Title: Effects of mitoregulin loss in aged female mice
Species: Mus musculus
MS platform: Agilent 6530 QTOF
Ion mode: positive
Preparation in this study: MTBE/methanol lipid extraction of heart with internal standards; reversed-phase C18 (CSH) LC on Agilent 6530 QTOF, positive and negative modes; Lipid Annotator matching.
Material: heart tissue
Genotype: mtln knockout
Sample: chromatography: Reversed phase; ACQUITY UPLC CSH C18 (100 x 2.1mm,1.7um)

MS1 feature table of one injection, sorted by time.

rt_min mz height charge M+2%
2.41 534.301 4.3e3 - -
2.41 394.269 2.5e3 - -
2.41 630.727 2.1e3 - -
2.42 523.351 4.6e3 - -
2.42 327.336 2.8e3 - -
2.42 104.107 2.6e3 - -
2.42 485.357 2.4e3 - -
2.43 522.662 8.6e3 - -
2.44 450.358 6.9e3 1 -
2.44 391.496 5.2e3 2 -
2.44 1562.953 4.3e3 1 42
2.46 391.747 4.3e3 - -
2.46 602.370 3.1e3 1 -
2.46 454.294 2.8e3 - -
2.46 522.996 2.8e3 - -
2.49 484.385 1.9e3 - -
2.51 688.519 5.1e3 1 -
2.51 732.545 4.0e3 1 -
2.51 512.334 2.6e3 - -
2.51 226.179 1.8e3 - -
2.53 228.231 2.0e4 1 -
2.53 435.278 5.1e3 1 53
2.53 776.573 2.7e3 - -
2.53 374.303 2.7e3 1 -
2.53 334.310 2.5e3 - -
2.53 378.580 1.8e3 - -
2.54 1133.720 1.3e4 1 26
2.54 644.494 6.3e3 1 -
2.54 634.376 6.0e3 1 21
2.54 547.270 3.9e3 1 -
2.54 682.773 3.4e3 - -
2.54 683.106 2.0e3 - -
2.54 646.400 1.8e3 - -
2.55 648.392 2.9e3 1 -
2.55 569.252 2.3e3 - -
2.55 470.043 2.2e3 - -
2.56 556.442 9.7e3 1 -
2.56 600.468 8.0e3 1 11
2.56 376.226 5.6e3 1 36
2.56 513.409 3.5e3 - -
2.57 390.297 4.5e3 - -
2.57 336.310 4.4e3 1 -
2.57 938.580 3.6e3 2 -
2.59 504.327 8.5e3 1 12
2.59 551.381 7.6e3 1 -
2.59 689.897 7.4e3 2 -
2.59 432.784 5.2e3 - -
2.59 368.316 4.6e3 1 -
2.59 864.566 2.3e3 1 -
2.60 512.415 1.1e4 - -
2.60 528.393 8.7e3 - -
2.60 626.056 6.1e3 3 -
2.60 444.368 3.9e3 1 -
2.60 588.386 3.0e3 - -
2.60 381.339 2.4e3 - -
2.60 532.358 2.2e3 - -
2.60 512.080 1.9e3 2 -
2.61 468.390 1.3e4 1 -
2.61 574.398 2.4e3 - -
2.61 661.506 1.9e3 - -
2.62 549.697 4.1e3 - -
2.62 346.200 3.2e3 - -
2.62 300.851 2.8e3 - -
2.62 544.339 2.1e3 - -
2.63 380.337 9.9e3 - -
2.63 363.308 3.8e3 - -
2.63 452.775 2.8e3 - -
2.63 535.349 2.0e3 - -
2.63 321.240 1.9e3 - -
2.63 675.521 1.8e3 1 -
2.63 548.369 1.8e3 - -
2.64 607.368 7.4e3 2 -
2.64 460.278 3.4e3 - -
2.64 299.257 1.9e3 - -
2.66 487.354 4.1e3 - -
2.66 223.116 2.4e3 - -
2.68 319.284 4.5e3 - -
2.68 352.246 2.4e3 - -
2.68 572.309 1.8e3 - -
2.69 172.133 2.5e3 - -
2.70 658.947 2.9e3 1 -
2.70 480.343 2.4e3 - -
2.70 372.290 2.1e3 - -
2.72 350.307 3.7e3 - -
2.72 611.042 3.6e3 3 -
2.72 899.519 1.9e3 - -
2.72 240.151 1.9e3 - -
2.73 439.635 4.0e3 3 -
2.73 654.922 3.9e3 2 -
2.73 436.951 3.0e3 3 -
2.73 338.973 2.6e3 - -
2.73 550.031 2.4e3 - -
2.73 450.267 2.0e3 - -
2.74 423.222 3.4e3 1 -
2.74 602.355 3.4e3 1 -
2.74 1352.857 3.3e3 1 65
2.74 541.043 3.0e3 - -
2.74 540.847 2.9e3 - -
2.74 595.249 2.0e3 1 -
2.75 451.627 2.2e4 3 -
2.75 644.399 1.6e4 1 18
2.75 557.294 1.1e4 1 14
2.75 658.414 7.2e3 - -
2.75 656.407 4.4e3 1 -
2.75 579.276 3.5e3 1 -
2.75 339.225 2.8e3 - -
2.75 339.473 2.2e3 - -
2.76 434.276 2.8e3 - -
2.76 630.384 2.7e3 - -
2.76 448.338 1.9e3 - -
2.78 620.083 2.5e3 - -
2.78 533.314 1.9e3 - -
2.79 550.320 8.6e3 1 14
2.80 661.419 1.8e4 2 -
2.80 620.405 3.8e3 - -
2.81 441.284 4.9e3 3 -
2.82 824.536 2.2e3 - -
2.83 658.509 9.1e3 - -
2.83 549.364 4.8e3 - -
2.83 746.561 4.7e3 - -
2.83 790.588 2.7e3 - -
2.83 493.316 2.6e3 - -
2.83 492.330 2.3e3 - -
2.85 702.536 7.1e3 1 11
2.85 244.191 3.3e3 - -
2.85 533.414 2.1e3 - -
2.86 186.058 1.3e4 - -
2.86 454.279 9.6e3 - -
2.86 519.399 2.8e3 1 -
2.86 342.335 2.3e3 - -
2.87 659.505 3.5e3 - -
2.87 278.248 2.4e3 - -
2.87 619.748 2.1e3 - -
2.87 747.561 2.0e3 - -
2.88 614.484 1.2e4 1 -
2.88 738.966 4.0e3 - -
2.88 455.288 3.2e3 1 -
2.88 823.539 2.8e3 - -
2.88 492.980 2.7e3 - -
2.88 572.306 1.9e3 - -
2.88 532.330 1.8e3 - -
2.89 287.158 2.3e3 - -
2.89 168.121 2.2e3 - -
2.92 510.357 7.9e3 1 -
2.92 326.305 3.4e3 - -
2.93 439.382 7.3e3 - -
2.93 540.587 1.8e3 - -
2.94 570.457 1.7e4 1 9
2.94 664.066 3.6e3 1 -
2.94 664.736 3.3e3 - -
2.95 531.307 4.4e3 1 -
2.95 173.078 2.1e3 - -
2.95 498.553 1.9e3 - -
2.96 482.405 2.4e4 1 -
2.96 541.040 2.7e3 - -
2.98 526.433 2.4e4 1 7
2.98 394.353 2.1e4 1 -
2.98 548.302 1.5e4 - -
2.98 618.380 6.7e3 1 -
2.98 632.394 3.2e3 1 -
2.98 465.314 2.5e3 - -
2.98 824.040 2.4e3 - -
2.99 438.379 2.7e4 - -
2.99 439.200 4.2e3 1 -
2.99 476.572 3.7e3 - -
3.00 452.372 7.2e3 1 -
3.00 476.322 6.1e3 - -
3.00 333.300 5.9e3 - -
3.01 350.326 1.2e4 - -
3.01 348.288 2.5e3 1 -
3.01 619.747 2.1e3 - -
3.02 289.279 3.0e3 - -
3.02 358.367 2.9e3 - -
3.02 308.293 2.0e3 - -
3.04 376.319 2.8e4 1 8
3.04 414.357 7.5e3 1 -
3.04 441.440 5.3e3 1 -
3.04 306.301 2.1e3 - -
3.05 664.396 6.1e3 - -
3.05 455.456 3.4e3 - -
3.05 351.329 2.7e3 - -
3.06 664.884 2.9e3 1 -
3.06 658.094 2.2e3 3 -
3.06 476.821 2.0e3 - -
3.07 368.352 5.2e3 1 -
3.07 240.151 1.8e3 - -
3.07 407.754 1.8e3 - -
3.08 400.321 1.6e4 1 -
3.08 455.279 9.8e3 1 16
3.08 673.103 8.1e3 - -
3.08 451.302 5.6e3 - -
3.08 423.330 5.5e3 - -
3.08 347.218 2.1e3 - -
3.09 357.301 1.5e4 1 -
3.09 504.425 7.3e3 1 -
3.09 339.292 4.7e3 1 -
3.09 505.079 4.7e3 - -
3.09 462.378 4.4e3 1 -
3.09 518.441 3.6e3 - -
3.09 592.057 3.3e3 3 -
